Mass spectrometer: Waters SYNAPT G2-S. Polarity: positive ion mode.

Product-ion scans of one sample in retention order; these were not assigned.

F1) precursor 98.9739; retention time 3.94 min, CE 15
58.5090 <999>; 84.0510 <967>; 55.3695 <371>

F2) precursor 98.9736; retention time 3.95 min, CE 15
59.5588 <999>; 87.4762 <247>; 87.4341 <238>

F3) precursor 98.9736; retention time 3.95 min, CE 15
85.9762 <999>

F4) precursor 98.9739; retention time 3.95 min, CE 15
93.5969 <999>; 63.2673 <878>; 75.6899 <545>;
61.5940 <515>; 54.6677 <484>; 93.6634 <478>;
93.6444 <454>

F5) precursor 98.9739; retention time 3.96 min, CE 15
75.7959 <999>; 58.0402 <891>; 62.8082 <592>;
63.8386 <540>; 81.8216 <432>

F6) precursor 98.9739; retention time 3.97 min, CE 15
55.2207 <999>; 59.6429 <969>

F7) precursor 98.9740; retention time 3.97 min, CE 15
64.7183 <999>; 68.2508 <659>; 83.7399 <643>;
56.8195 <626>; 69.3730 <541>; 74.9971 <440>;
50.1766 <372>; 80.8981 <372>; 60.5766 <263>

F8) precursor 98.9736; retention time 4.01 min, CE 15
54.2143 <999>

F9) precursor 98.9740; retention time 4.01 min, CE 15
91.0740 <999>; 71.9320 <815>; 81.9551 <579>;
96.8973 <579>; 50.0514 <368>

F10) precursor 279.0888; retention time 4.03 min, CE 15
201.0422 <999>; 173.0493 <87>; 200.0384 <85>;
279.0897 <69>; 240.9824 <65>; 201.1908 <63>;
234.0094 <60>; 241.2784 <55>; 154.0745 <51>;
128.0623 <48>

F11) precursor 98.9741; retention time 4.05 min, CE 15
51.9358 <999>; 73.1868 <748>; 96.5438 <424>

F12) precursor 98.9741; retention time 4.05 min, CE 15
84.2562 <999>

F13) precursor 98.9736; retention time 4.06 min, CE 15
87.3238 <999>; 79.7004 <378>

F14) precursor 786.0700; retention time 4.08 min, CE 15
136.0597 <999>; 428.0284 <263>; 312.0425 <243>;
330.0538 <130>; 507.9944 <127>; 735.1060 <123>;
553.0784 <112>; 655.1457 <106>; 314.9597 <82>;
637.1354 <81>

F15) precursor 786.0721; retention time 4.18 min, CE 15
136.0590 <999>; 428.0280 <806>; 553.0746 <364>;
330.0536 <338>; 507.9896 <280>; 312.0419 <238>;
655.1368 <215>; 334.0229 <206>; 410.0168 <162>;
655.1488 <152>

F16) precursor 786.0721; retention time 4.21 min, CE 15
136.0595 <999>; 428.0272 <703>; 334.0250 <275>;
507.9990 <250>; 330.0533 <241>; 639.1318 <233>;
735.1063 <210>; 439.1400 <170>; 657.1417 <158>;
637.1345 <145>

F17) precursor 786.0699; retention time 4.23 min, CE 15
136.0595 <999>; 428.0310 <474>; 312.0426 <450>;
119.0351 <251>; 330.0556 <213>; 507.9932 <187>;
541.1984 <141>; 508.0005 <118>; 637.1369 <113>;
439.1431 <112>

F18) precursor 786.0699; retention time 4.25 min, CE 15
136.0596 <999>; 429.0256 <304>; 330.0565 <256>;
312.0397 <249>; 428.0225 <240>; 428.0341 <220>;
330.0463 <180>; 507.9974 <179>; 529.9756 <166>;
637.1320 <165>

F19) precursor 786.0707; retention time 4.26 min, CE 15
136.0581 <999>; 428.0244 <512>; 312.0425 <400>;
735.0952 <367>; 786.0770 <306>; 428.0447 <273>;
355.0807 <246>; 608.1279 <246>; 429.0362 <242>;
507.9961 <235>

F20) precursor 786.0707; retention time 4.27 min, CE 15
136.0595 <999>; 428.0248 <579>; 136.0640 <295>;
656.1486 <242>; 508.0055 <240>; 507.9944 <220>;
660.4002 <208>; 481.5480 <196>; 723.1151 <191>;
283.8051 <184>

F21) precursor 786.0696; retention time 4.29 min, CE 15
136.0612 <999>; 136.0569 <897>; 553.0731 <487>;
655.1382 <472>; 786.0736 <391>; 330.0509 <345>;
428.0233 <344>; 508.9969 <324>; 741.1119 <317>;
735.1063 <310>

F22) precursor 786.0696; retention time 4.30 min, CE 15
136.0600 <999>; 330.0573 <359>; 312.0435 <226>;
410.0159 <196>; 428.0300 <170>; 507.9944 <160>;
607.1212 <122>; 553.0754 <106>; 757.1234 <103>;
313.0490 <96>

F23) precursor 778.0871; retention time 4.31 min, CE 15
136.0600 <999>; 428.0298 <637>; 507.9883 <470>;
312.0441 <467>; 519.0909 <303>; 334.0257 <282>;
429.1473 <239>; 443.4080 <210>; 250.0872 <207>;
198.9711 <193>

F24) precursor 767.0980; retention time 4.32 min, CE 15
136.0596 <999>; 507.9938 <501>; 519.2202 <449>;
428.0268 <400>; 259.1054 <310>; 417.1548 <267>;
330.0529 <133>; 520.2204 <115>; 410.0182 <102>;
137.0633 <98>

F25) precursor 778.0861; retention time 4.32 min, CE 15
136.0609 <999>; 378.2975 <706>; 289.0438 <637>;
428.0273 <485>; 136.0570 <448>; 327.0804 <412>;
336.1385 <412>; 507.9952 <400>; 330.0542 <397>;
417.1548 <391>

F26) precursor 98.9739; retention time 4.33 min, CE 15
79.9660 <999>

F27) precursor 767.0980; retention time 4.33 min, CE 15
136.0593 <999>; 507.9929 <717>; 519.2219 <595>;
428.0284 <466>; 259.1052 <416>; 417.1528 <333>;
520.2256 <183>; 599.1840 <157>; 330.0520 <138>;
418.1598 <106>

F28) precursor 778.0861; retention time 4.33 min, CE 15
428.0246 <999>; 330.0522 <739>; 136.0543 <641>;
291.3116 <421>; 538.1165 <395>; 432.0026 <383>;
205.0204 <320>; 507.9910 <305>; 312.0432 <300>;
259.1061 <253>

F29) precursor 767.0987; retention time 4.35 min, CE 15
136.0592 <999>; 507.9922 <494>; 519.2203 <457>;
428.0307 <355>; 259.1061 <340>; 417.1550 <269>;
410.0169 <180>; 330.0562 <171>; 599.1862 <146>;
520.2218 <134>

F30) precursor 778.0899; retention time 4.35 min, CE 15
136.0596 <999>; 428.0283 <975>; 507.9984 <412>;
259.1051 <331>; 429.1494 <328>; 355.0790 <293>;
439.1366 <281>; 731.8655 <276>; 142.0849 <252>;
394.9223 <250>
